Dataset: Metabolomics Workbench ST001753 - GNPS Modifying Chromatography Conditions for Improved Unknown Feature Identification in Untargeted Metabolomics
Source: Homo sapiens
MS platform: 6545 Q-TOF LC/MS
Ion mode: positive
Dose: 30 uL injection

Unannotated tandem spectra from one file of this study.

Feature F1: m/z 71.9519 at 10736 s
Peak: 57.0580 / 100
Peak: 71.9521 / 98
Peak: 44.0494 / 46
Peak: 55.0549 / 23
Peak: 44.0130 / 15
Peak: 70.0646 / 14
Peak: 42.0335 / 8

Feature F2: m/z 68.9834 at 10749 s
Peak: 65.9642 / 100
Peak: 41.0390 / 70
Peak: 42.0348 / 24

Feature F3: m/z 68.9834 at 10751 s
Peak: 41.0222 / 100
Peak: 49.0805 / 74
Peak: 42.0338 / 45
Peak: 41.0385 / 22
Peak: 57.1205 / 17
Peak: 42.0891 / 6
Peak: 41.0466 / 3

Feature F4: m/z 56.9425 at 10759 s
Peak: 55.9345 / 100
Peak: 56.9647 / 28
Peak: 56.9421 / 20
Peak: 56.0485 / 4
Peak: 57.0518 / 2

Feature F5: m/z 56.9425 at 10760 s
Peak: 56.9421 / 100
Peak: 41.0265 / 2

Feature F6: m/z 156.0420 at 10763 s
Peak: 96.9364 / 100
Peak: 114.9465 / 91
Peak: 65.9432 / 80
Peak: 86.9424 / 62
Peak: 112.9795 / 61
Peak: 81.9375 / 52
Peak: 112.0537 / 48
Peak: 96.9705 / 3

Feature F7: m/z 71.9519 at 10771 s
Peak: 42.0346 / 100
Peak: 57.0580 / 99
Peak: 44.0502 / 85
Peak: 71.9518 / 66
Peak: 55.9343 / 57
Peak: 55.9572 / 41
Peak: 43.0546 / 39
Peak: 56.0493 / 37
Peak: 55.0545 / 28
Peak: 70.0645 / 27
Peak: 53.0383 / 16
Peak: 41.0397 / 9
Peak: 56.0984 / 8
Peak: 57.2969 / 8
Peak: 57.0996 / 4
Peak: 55.1277 / 3

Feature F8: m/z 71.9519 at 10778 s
Peak: 71.9525 / 100
Peak: 57.0583 / 42
Peak: 56.0495 / 39
Peak: 55.0533 / 18
Peak: 42.0340 / 18
Peak: 44.0501 / 13
Peak: 55.9340 / 5
Peak: 40.0566 / 3
Peak: 55.9571 / 2

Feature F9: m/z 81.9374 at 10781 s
Peak: 67.0408 / 100
Peak: 55.9338 / 25

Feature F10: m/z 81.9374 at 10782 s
Peak: 67.0411 / 100
Peak: 54.0339 / 82
Peak: 40.9880 / 63
Peak: 42.0417 / 44

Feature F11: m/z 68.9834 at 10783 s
Peak: 42.0350 / 100
Peak: 40.9872 / 19
Peak: 65.9650 / 16
Peak: 41.0378 / 14

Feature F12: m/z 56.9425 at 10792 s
Peak: 56.9421 / 100
Peak: 42.0334 / 6

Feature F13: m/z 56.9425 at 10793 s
Peak: 56.9417 / 100
Peak: 42.0337 / 14
Peak: 47.9545 / 4
Peak: 50.9871 / 3

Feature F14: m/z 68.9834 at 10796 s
Peak: 42.0339 / 100
Peak: 41.0391 / 33
Peak: 40.9878 / 18
Peak: 40.4938 / 9
Peak: 56.9420 / 6
